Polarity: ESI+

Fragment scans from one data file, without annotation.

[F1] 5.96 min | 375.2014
57.0706 175
75.0440 130
85.0290 999
117.0700 245
123.0803 381
131.0852 325
133.1008 468
171.0285 369
189.1275 208
213.0739 195
303.1591 204
339.1210 188
357.1325 357

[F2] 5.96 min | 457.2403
81.0340 346
85.0289 295
93.0702 235
119.0861 117
121.1012 314
147.1174 309
151.1118 258
173.1326 134
191.1430 999

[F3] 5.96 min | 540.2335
223.1234 128
225.1022 267
249.1020 732
251.1178 957
263.1195 165
267.1128 457
278.1046 541
289.0983 75
293.0918 576
307.1082 244
309.1221 439
325.1183 999
337.1190 413
352.1058 199

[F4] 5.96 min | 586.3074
69.0342 173
83.0497 168
85.0290 999
111.0443 133
115.0394 192
145.0496 60
225.0755 91

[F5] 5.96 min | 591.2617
72.7985 73
94.7545 82
147.0434 123
201.0373 93
241.4810 86
333.0785 999

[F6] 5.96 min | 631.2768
140.0706 499
287.1394 557
398.1526 454
400.1655 999

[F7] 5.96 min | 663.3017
216.1047 697
327.1337 999

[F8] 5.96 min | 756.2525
92.3215 999
113.7680 945

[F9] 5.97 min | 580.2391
84.0811 166
97.0223 99
129.1019 90
136.0752 204
159.0803 356
215.0700 259
261.0752 999

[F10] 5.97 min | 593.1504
85.0290 79
133.0641 69
242.0574 999
270.0519 973
330.0735 403

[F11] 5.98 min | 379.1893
67.0548 175
81.0702 63
84.0450 792
105.0700 91
125.0234 52
130.0498 130
161.0996 999
207.1011 63
232.1362 315
361.1766 117

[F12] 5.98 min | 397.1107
79.0547 318
119.0192 684
145.1016 413
379.0991 999

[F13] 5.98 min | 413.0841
71.0168 659
91.0550 999
164.0413 600
251.1637 941

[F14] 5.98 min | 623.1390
97.0290 999

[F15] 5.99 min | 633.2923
95.5700 999
139.5040 937

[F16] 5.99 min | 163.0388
73.0474 116
93.0703 155
107.0496 856
133.0286 506
149.0450 999

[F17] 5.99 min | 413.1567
81.0706 801
104.1378 776
163.0388 999
355.7044 890

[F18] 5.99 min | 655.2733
181.0947 999

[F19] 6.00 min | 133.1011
69.0342 999

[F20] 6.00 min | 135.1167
55.7794 912
91.0539 999

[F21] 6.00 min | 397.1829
57.0706 659
84.0811 999
101.0090 228
119.0188 355
205.0495 217
215.1171 488
235.0571 353
285.0567 541

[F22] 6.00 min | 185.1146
57.0705 75
81.0702 66
125.0234 77
128.0621 124
139.0392 247
156.0928 94
157.1013 312
185.1147 999

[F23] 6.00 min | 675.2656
76.6690 468
215.3861 999
496.1698 600

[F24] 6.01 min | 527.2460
245.0634 187
263.1982 100
287.0372 999

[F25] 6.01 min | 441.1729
81.0705 367
119.0858 264
131.0858 181
147.0440 999
193.1201 158
245.0634 251
263.1987 597
355.1733 545

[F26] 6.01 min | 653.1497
68.1563 551
69.0342 999
145.0280 514
258.0521 724

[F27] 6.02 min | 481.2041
93.0701 58
175.1480 81
215.1433 91
245.0628 155
463.1931 999

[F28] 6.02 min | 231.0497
69.0340 999
81.0339 447
85.0288 445
105.0702 108
171.1169 96
203.0699 54

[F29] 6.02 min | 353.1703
81.0705 121
93.0703 65
123.0806 124
158.1176 243
223.1432 55
241.1545 220
269.1494 999

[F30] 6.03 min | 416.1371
57.0705 860
85.0653 77
100.0219 356
122.0273 453
127.0755 88
147.0441 999
151.0388 166
296.0584 106

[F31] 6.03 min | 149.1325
65.0392 999
93.0706 462

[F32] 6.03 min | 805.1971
71.7388 999

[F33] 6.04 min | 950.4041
136.0759 999

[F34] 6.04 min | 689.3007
70.0656 999
116.0588 671

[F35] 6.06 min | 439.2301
57.0704 415
81.0704 983
109.1015 999
137.0965 466
191.1430 902

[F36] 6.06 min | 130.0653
68.2250 976
77.0947 992
89.0375 999

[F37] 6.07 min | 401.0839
151.1121 427
217.9392 999
351.0446 472

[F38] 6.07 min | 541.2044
237.1040 158
279.1134 161
303.0127 270
328.1378 695
497.2259 999

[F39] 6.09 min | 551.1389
53.0390 239
67.0186 418
69.0343 999
97.0291 711
159.0293 475
275.0551 254

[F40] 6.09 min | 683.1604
64.0031 626
70.0657 999
